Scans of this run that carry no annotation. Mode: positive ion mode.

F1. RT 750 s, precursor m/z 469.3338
469.3294 999
467.3779 42
467.3270 42
467.1955 61
467.1154 49
466.4715 45
451.4215 41
451.3581 76
105.0745 51

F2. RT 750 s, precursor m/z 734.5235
734.5184 999
732.9209 63
732.6420 114
732.5708 91
732.5209 92
732.4792 99
731.8917 77
731.5880 115
731.5100 67
731.3954 95
731.3491 64
730.6207 62
730.5742 61
730.4890 67
675.5027 64
674.4971 64
673.4722 74
622.4008 132
562.3558 76
561.3462 98
511.2703 67
475.2904 66
404.2381 77
376.1783 97
364.1779 68
258.7364 66
254.8325 59
146.1195 66

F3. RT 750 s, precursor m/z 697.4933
697.4841 999
695.6210 351
695.4811 174
695.3626 111
694.8843 124
694.6281 90
694.5549 223
694.4790 88
694.3686 161
690.5811 89
682.5654 76
541.7231 84
510.3309 79
311.2124 83
301.1900 101
292.1096 101
289.1396 108
287.1680 79
285.0890 79
269.2246 81
267.0831 83
266.1854 89
264.2685 182
261.0706 101
216.1484 79
173.1327 97
157.1262 76
146.1163 124

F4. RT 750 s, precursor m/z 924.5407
923.0074 58
922.6318 48
922.5325 567
922.0130 133
921.5332 527
905.5229 48
904.5209 115
903.5195 135
646.2319 70
645.2346 114
644.2331 191
643.2336 299
642.2233 109
628.2210 125
627.2210 398
626.2234 415
625.2228 999
595.1923 77
594.1981 58
593.1973 171
586.2095 43
583.2078 91
565.2015 97
555.2183 46
551.1967 59
549.2064 66
299.0668 42
156.0998 43

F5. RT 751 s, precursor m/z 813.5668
813.5568 999
811.6578 181
811.5850 127
811.5309 99
810.6564 128
810.5120 103
809.6109 115
797.6006 115
759.4995 130
756.5341 99
735.5627 128
704.4402 153
702.4210 138
701.4359 362
590.2805 112
487.3369 107
453.2630 107
362.1582 174
344.1537 110
323.1125 269
316.1455 106
305.1011 172
299.0544 132
281.0505 127
265.1083 155
184.0705 113
146.1175 184
130.1595 93

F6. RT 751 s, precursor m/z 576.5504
576.5460 999
574.9160 79
574.8519 59
574.5330 687
574.4360 177
574.3944 114
573.8787 72
573.5235 399
573.4295 201
572.0555 54
563.4880 81
561.3693 52
559.4778 105
558.4755 109
556.4889 54
539.4337 55
529.4345 67
528.4443 63
471.4782 122
470.4884 66
338.3381 83
295.1941 51
234.1148 78
177.9573 78
153.9366 78
150.1016 78
109.1046 83
105.0676 137

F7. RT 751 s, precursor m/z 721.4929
721.4846 999
719.6450 115
719.5971 107
719.4749 477
718.6733 50
662.4656 57
661.4663 91
609.3616 50
607.3518 79
549.5097 55
549.3334 75
548.5029 118
335.2254 60
299.0673 48
285.0951 84
267.0868 198
265.2667 47
264.2706 129
262.2663 63
256.1325 53
249.0776 80
239.0909 49
223.1008 62
221.0812 233
203.0683 59
193.0861 134
175.0746 90
149.0582 50

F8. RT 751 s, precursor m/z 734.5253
734.5203 999
732.6586 126
731.6350 135
731.5688 122
731.5173 186
731.4631 79
731.4147 145
627.5428 75
622.3918 163
591.9103 70
562.3784 83
495.3382 76
493.3241 132
492.3317 104
466.3708 75
453.2560 90
449.2161 83
380.2061 78
348.1741 70
348.1416 73
334.2026 79
300.0626 135
299.0598 84
283.1181 82
257.8416 74
214.1706 89
186.1276 74
147.1076 69

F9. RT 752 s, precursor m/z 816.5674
816.5610 999
814.5576 364
813.6298 91
813.5654 484
761.5170 97
760.5047 132
759.5048 270
756.5393 88
707.4070 72
705.4421 70
704.4360 80
647.3709 202
644.4185 73
453.2446 69
379.1729 95
343.1474 72
324.1131 112
323.1109 393
305.1003 289
300.0660 88
291.1825 69
287.0921 94
283.1168 190
281.0516 85
277.1075 258
262.1183 76
259.0935 168
146.1209 72

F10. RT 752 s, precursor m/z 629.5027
629.4944 999
627.6262 147
627.5641 337
627.4587 170
627.3798 62
626.9404 51
626.5521 164
626.5024 109
626.4663 127
611.2211 75
526.5190 54
493.4092 54
408.3505 64
360.2113 67
333.3160 76
283.2635 55
283.1322 64
133.0970 56

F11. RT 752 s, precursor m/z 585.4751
585.4714 999
583.5900 170
583.4870 49
583.2968 56
582.5889 289
582.5450 53
582.1624 56
565.5689 43
552.4803 44
548.5107 38
544.4857 43
541.5381 47
535.4482 43
511.3650 52
468.4604 54
425.2795 45
419.2353 50
312.3222 59
311.3073 43
282.0449 65
241.1055 37
235.9748 47
212.1642 44
145.1027 74
137.1364 40
126.1030 47
123.1148 44
105.0722 125

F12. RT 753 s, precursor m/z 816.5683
816.5612 999
814.6947 116
814.5557 504
813.5577 424
760.5035 220
759.5027 373
757.5333 130
756.5413 171
754.5286 102
704.4333 149
699.4810 114
647.3767 121
626.3882 95
587.3556 124
379.1735 120
362.1610 100
324.1138 156
323.1117 785
305.1040 487
287.0935 135
283.1162 151
281.0988 94
277.1089 211
261.1111 111
259.0973 237
249.1147 114
243.1039 97
231.1039 142

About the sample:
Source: Cyanobacteria
MS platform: maXis
Preparation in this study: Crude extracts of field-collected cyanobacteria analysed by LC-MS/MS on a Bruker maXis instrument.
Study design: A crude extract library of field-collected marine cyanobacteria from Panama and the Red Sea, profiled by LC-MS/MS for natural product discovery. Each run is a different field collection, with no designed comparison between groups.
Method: maXis LC-MS/MS
Material: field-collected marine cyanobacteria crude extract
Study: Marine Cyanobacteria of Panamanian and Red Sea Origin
